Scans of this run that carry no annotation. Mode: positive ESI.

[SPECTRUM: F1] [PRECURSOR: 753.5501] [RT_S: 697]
"m/z","height"
"395.2524","286"
"424.2782","225"
"453.2944","249"
"467.3149","211"
"540.8619","190"
"706.1507","769"
"706.4861","999"
"706.8285","570"
"707.1532","327"
"751.2537","216"

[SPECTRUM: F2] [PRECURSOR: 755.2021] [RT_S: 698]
"m/z","height"
"402.2598","265"
"438.2872","271"
"453.2985","265"
"467.3143","312"
"482.3151","269"
"540.8528","359"
"651.4261","250"
"706.1513","652"
"706.4848","576"
"706.8180","999"

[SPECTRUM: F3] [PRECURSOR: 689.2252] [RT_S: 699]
"m/z","height"
"252.9712","213"
"677.9390","216"
"686.1547","263"
"686.8084","999"
"687.1367","761"
"687.4706","627"

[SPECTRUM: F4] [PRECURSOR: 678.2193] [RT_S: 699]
"m/z","height"
"176.0686","860"
"223.1481","791"
"409.2769","771"
"455.3091","821"
"467.8152","761"
"490.3144","860"
"497.8213","840"
"674.7030","920"
"675.4574","999"
"676.4590","840"

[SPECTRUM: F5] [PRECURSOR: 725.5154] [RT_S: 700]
"m/z","height"
"409.2745","86"
"706.1530","996"
"706.4871","999"
"706.8219","416"
"707.1603","290"
"707.4919","84"
"721.8333","118"
"722.1630","91"
"722.2292","69"
"722.7256","83"

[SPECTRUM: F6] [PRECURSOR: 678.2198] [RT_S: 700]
"m/z","height"
"133.0895","723"
"675.5041","828"
"676.4785","999"

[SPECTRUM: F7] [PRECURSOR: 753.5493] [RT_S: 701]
"m/z","height"
"117.0956","320"
"424.2747","538"
"438.2950","357"
"453.2921","391"
"706.1561","999"
"706.4870","784"
"706.8303","486"
"750.5084","332"
"750.7569","599"
"751.0115","340"

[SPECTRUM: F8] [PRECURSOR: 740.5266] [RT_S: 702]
"m/z","height"
"402.2630","501"
"409.2692","610"
"467.3047","498"
"489.3279","504"
"496.3275","521"
"518.3416","512"
"736.9926","538"
"737.2483","544"
"737.5047","999"
"738.4807","642"

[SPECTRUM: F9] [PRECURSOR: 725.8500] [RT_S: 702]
"m/z","height"
"380.2510","140"
"409.7744","152"
"438.2887","189"
"467.3087","130"
"525.3534","214"
"563.3725","130"
"706.1519","910"
"706.4832","999"
"706.8224","617"
"707.1526","312"

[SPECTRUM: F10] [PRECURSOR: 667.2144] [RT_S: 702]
"m/z","height"
"158.9667","545"
"163.0066","386"
"226.9545","438"
"438.2964","338"
"533.3473","406"
"577.3684","378"
"663.7952","315"
"664.4338","677"
"665.4389","999"

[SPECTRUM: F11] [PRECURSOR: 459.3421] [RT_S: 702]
"m/z","height"
"158.9697","159"
"176.0703","143"
"413.2505","123"
"456.3346","816"
"456.3609","699"
"457.3539","999"

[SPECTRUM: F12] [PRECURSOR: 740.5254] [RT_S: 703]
"m/z","height"
"175.1359","481"
"409.2683","550"
"431.2794","532"
"438.2919","716"
"460.3029","641"
"467.3095","500"
"496.3332","689"
"525.3569","718"
"736.9922","849"
"737.4939","999"

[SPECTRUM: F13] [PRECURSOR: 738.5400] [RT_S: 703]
"m/z","height"
"431.2827","319"
"438.2870","301"
"460.3007","433"
"467.3051","303"
"489.3189","370"
"496.3326","351"
"735.5080","386"
"736.4908","999"
"736.7465","992"
"736.9780","682"

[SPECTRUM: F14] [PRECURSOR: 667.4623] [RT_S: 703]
"m/z","height"
"158.9682","261"
"226.9510","282"
"447.3004","279"
"496.3338","254"
"664.4271","438"
"665.4434","664"
"665.9600","999"

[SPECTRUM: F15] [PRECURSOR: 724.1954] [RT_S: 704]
"m/z","height"
"447.2921","411"
"467.3087","612"
"496.3293","600"
"525.3522","437"
"679.4637","433"
"706.1549","464"
"706.4767","511"
"720.8266","718"
"721.1675","999"
"721.4927","781"

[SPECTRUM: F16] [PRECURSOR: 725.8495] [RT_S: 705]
"m/z","height"
"389.2536","432"
"409.2679","613"
"438.2906","539"
"467.3152","590"
"496.3274","555"
"554.3687","479"
"563.3766","439"
"706.1550","999"
"706.4825","931"
"706.8225","723"

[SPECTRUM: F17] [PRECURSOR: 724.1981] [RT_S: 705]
"m/z","height"
"409.2677","439"
"438.2916","999"
"447.2916","554"
"467.3108","731"
"496.3317","400"
"496.8332","394"
"525.3533","436"
"679.4692","465"
"720.8265","517"
"721.1672","953"

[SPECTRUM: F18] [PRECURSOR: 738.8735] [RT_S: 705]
"m/z","height"
"380.2490","442"
"409.2722","388"
"431.2851","446"
"438.2950","458"
"467.3172","380"
"735.9995","473"
"736.4897","661"
"736.7365","634"
"736.9957","999"
"737.2422","522"

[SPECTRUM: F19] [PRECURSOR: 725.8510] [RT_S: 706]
"m/z","height"
"117.0956","615"
"380.2500","788"
"389.2506","632"
"409.2686","999"
"438.2912","847"
"467.3116","833"
"496.3308","632"
"525.3524","668"
"621.4161","671"
"706.1562","700"

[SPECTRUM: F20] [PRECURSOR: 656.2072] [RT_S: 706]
"m/z","height"
"158.9697","944"
"226.9548","999"
"504.8308","844"

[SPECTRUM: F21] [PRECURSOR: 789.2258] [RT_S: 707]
"m/z","height"
"380.2455","276"
"417.2683","354"
"533.8470","213"
"569.3803","229"
"725.4929","367"
"725.8287","359"
"740.1750","780"
"740.5084","999"
"740.8259","328"
"741.1803","336"

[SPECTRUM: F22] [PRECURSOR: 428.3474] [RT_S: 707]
"m/z","height"
"90.9808","999"
"158.9708","630"
"226.9536","326"
"426.3182","557"

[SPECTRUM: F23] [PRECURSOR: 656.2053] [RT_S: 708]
"m/z","height"
"158.9704","999"

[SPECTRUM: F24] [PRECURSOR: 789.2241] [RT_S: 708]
"m/z","height"
"117.0943","234"
"496.3239","277"
"511.3327","258"
"725.4966","572"
"725.8297","593"
"740.1740","888"
"740.5120","999"
"740.8486","529"
"741.1772","384"
"741.5038","280"

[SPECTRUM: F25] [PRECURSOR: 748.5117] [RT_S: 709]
"m/z","height"
"715.4695","23"
"725.3912","35"
"725.5010","729"
"725.7472","31"
"725.8356","999"
"726.1696","605"
"726.5052","298"
"726.8378","91"
"727.1749","28"
"745.5074","36"

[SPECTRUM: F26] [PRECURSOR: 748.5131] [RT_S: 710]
"m/z","height"
"725.5018","976"
"725.5857","36"
"725.7614","58"
"725.8346","999"
"726.0453","37"
"726.1714","813"
"726.5065","396"
"726.8358","146"
"727.1660","44"
"744.8441","45"

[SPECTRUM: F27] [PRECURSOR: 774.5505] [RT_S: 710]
"m/z","height"
"117.0938","105"
"438.2873","101"
"725.5031","681"
"725.8398","999"
"726.1732","569"
"726.5035","212"
"755.1867","107"
"771.8802","153"
"772.0203","125"
"772.5303","215"

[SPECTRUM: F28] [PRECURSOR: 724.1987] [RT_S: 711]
"m/z","height"
"351.2267","501"
"389.2523","664"
"409.2697","999"
"438.2880","686"
"438.7910","570"
"447.2980","881"
"467.3103","957"
"496.3351","934"
"505.3367","606"
"525.3555","539"

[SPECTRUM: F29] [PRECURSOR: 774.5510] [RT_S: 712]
"m/z","height"
"157.1243","117"
"438.2927","160"
"482.8090","132"
"725.5005","824"
"725.8398","857"
"726.1685","999"
"726.4984","127"
"754.8486","181"
"755.5171","217"
"772.2638","136"

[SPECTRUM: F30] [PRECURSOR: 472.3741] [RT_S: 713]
"m/z","height"
"135.0066","500"
"158.9677","999"
"470.3154","685"
"470.3513","820"

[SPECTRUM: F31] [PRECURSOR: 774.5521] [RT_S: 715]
"m/z","height"
"453.7941","146"
"482.3151","138"
"496.3280","151"
"725.4965","645"
"725.8325","999"
"726.1603","927"
"726.5056","525"
"754.8473","138"
"772.2657","138"
"773.0296","168"

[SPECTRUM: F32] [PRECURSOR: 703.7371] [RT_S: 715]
"m/z","height"
"226.9524","999"
"700.7166","627"
"700.9862","620"

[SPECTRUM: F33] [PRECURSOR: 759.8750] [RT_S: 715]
"m/z","height"
"132.1059","137"
"226.9540","134"
"380.2549","135"
"740.1796","545"
"740.5116","999"
"740.8430","288"

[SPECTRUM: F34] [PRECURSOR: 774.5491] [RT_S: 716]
"m/z","height"
"226.9556","176"
"467.3136","193"
"511.3359","192"
"725.5011","985"
"725.8368","999"
"726.1641","599"
"726.5067","292"
"729.0082","178"
"772.2911","173"
"773.0278","326"

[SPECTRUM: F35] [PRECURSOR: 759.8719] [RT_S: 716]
"m/z","height"
"132.1088","439"
"157.1087","349"
"226.9566","399"
"438.2981","354"
"740.1746","959"
"740.5151","999"
"740.8499","703"

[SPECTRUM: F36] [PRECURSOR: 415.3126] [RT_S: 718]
"m/z","height"
"371.2442","268"
"412.3061","813"
"413.3264","999"

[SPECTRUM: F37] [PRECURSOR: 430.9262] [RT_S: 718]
"m/z","height"
"90.9801","100"
"158.9689","89"
"226.9524","70"
"284.3053","60"
"428.3356","999"
"429.2469","155"
"429.3241","367"

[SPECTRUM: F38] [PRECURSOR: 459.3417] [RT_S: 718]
"m/z","height"
"90.9826","298"
"158.9692","133"
"456.3280","777"
"456.3667","827"
"457.3466","999"

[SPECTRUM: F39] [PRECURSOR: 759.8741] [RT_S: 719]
"m/z","height"
"117.0957","636"
"157.1251","570"
"226.9559","999"
"409.2742","398"
"409.7748","473"
"438.2905","641"
"467.3118","636"
"467.8048","402"
"554.3708","420"
"740.5078","840"

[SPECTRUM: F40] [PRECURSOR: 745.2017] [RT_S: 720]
"m/z","height"
"158.9698","54"
"226.9531","59"
"703.4716","77"
"725.4976","935"
"725.8328","999"
"726.1708","536"
"726.5035","205"
"726.8346","63"
"737.5030","50"
"743.5110","68"

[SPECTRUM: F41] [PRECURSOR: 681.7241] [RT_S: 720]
"m/z","height"
"216.9229","222"
"226.9534","243"
"665.9610","278"
"666.2081","281"
"669.4415","180"
"678.2104","548"
"678.4611","316"
"678.6968","229"
"678.9470","206"
"679.4669","999"

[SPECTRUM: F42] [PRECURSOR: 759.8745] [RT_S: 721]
"m/z","height"
"117.0950","650"
"216.9281","951"
"226.9559","699"
"438.2870","999"
"460.8053","623"
"489.3185","639"
"489.8257","758"
"496.3268","666"
"737.4994","591"
"740.4973","962"

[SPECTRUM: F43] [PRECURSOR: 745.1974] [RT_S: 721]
"m/z","height"
"389.2572","59"
"409.2727","66"
"703.9829","69"
"725.4969","965"
"725.8290","999"
"726.1676","564"
"726.5023","209"
"726.8372","63"
"741.5144","87"
"742.9976","60"

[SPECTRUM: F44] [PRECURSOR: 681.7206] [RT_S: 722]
"m/z","height"
"216.9247","134"
"226.9557","164"
"666.2057","305"
"666.7009","137"
"678.2037","218"
"678.4551","156"
"678.7108","133"
"679.4613","999"

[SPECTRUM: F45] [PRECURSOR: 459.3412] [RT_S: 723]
"m/z","height"
"90.9806","243"
"158.9681","272"
"184.9833","157"
"456.3618","885"
"457.3469","999"

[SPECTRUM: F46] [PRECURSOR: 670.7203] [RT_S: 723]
"m/z","height"
"90.9810","395"
"226.9483","510"
"446.2898","442"
"655.9290","494"
"656.1917","520"
"666.9515","791"
"667.2101","838"
"667.4380","999"
"668.4714","515"

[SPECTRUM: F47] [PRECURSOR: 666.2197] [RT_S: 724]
"m/z","height"
"90.9771","186"
"158.9676","272"
"226.9556","666"
"489.3238","159"
"525.3558","168"
"662.7824","265"
"663.4294","999"
"664.4293","398"

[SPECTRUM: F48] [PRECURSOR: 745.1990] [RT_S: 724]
"m/z","height"
"313.2055","189"
"409.2699","365"
"438.2934","335"
"525.3486","365"
"725.4988","993"
"725.8289","999"
"726.1710","650"
"726.5032","257"
"737.4930","209"
"743.5013","260"

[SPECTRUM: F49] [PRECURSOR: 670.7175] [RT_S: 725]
"m/z","height"
"158.9682","594"
"176.0707","505"
"218.9279","321"
"226.9574","999"
"656.6848","313"
"666.9611","429"
"667.1982","778"
"667.4635","413"
"667.7000","493"
"667.7798","357"

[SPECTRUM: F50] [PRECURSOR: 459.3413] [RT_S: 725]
"m/z","height"
"90.9823","167"
"158.9708","139"
"184.8923","98"
"226.9557","122"
"456.3331","585"
"456.3666","891"
"457.3506","999"

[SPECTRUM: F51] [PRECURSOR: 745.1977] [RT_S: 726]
"m/z","height"
"380.2490","315"
"389.2574","322"
"438.2929","429"
"467.3108","296"
"496.3349","501"
"554.3683","322"
"679.4550","300"
"725.4944","999"
"725.8309","999"
"726.1682","895"

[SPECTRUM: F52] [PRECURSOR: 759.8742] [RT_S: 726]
"m/z","height"
"90.9807","569"
"226.9535","835"
"380.2431","508"
"467.3148","716"
"489.3252","999"
"518.3399","532"
"740.0035","733"
"740.2526","573"
"740.4942","848"
"744.8481","528"

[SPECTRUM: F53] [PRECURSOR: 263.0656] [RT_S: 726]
"m/z","height"
"121.9704","999"
"123.9688","380"
"131.9658","214"
"139.9819","121"
"144.9866","183"
"179.0105","156"
"181.0081","449"
"183.0048","157"
"191.0031","130"
"261.1339","117"

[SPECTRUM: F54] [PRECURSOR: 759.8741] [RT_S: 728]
"m/z","height"
"117.0959","453"
"216.9263","430"
"226.9553","999"
"373.2420","417"
"467.3156","653"
"496.3304","541"
"740.1852","419"
"740.2629","367"
"740.4991","437"
"740.7512","580"

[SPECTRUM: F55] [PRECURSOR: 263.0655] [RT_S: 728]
"m/z","height"
"121.9705","999"
"123.9688","364"
"131.9663","187"
"133.9646","96"
"139.9812","133"
"144.9869","214"
"179.0111","180"
"181.0074","493"
"183.0055","171"
"191.0022","106"

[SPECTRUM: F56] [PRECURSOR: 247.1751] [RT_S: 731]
"m/z","height"
"83.0643","62"
"107.0642","113"
"124.0907","999"
"125.0924","72"
"148.0902","255"
"162.9956","187"
"164.9961","107"
"165.1183","165"
"189.1111","42"
"245.1327","29"

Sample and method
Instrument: impact
Study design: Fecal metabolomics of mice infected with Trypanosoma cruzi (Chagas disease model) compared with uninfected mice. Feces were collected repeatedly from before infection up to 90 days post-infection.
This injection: run type: pooled QC; method: LC-MS C18 positive ESI, maXis Impact
Accession: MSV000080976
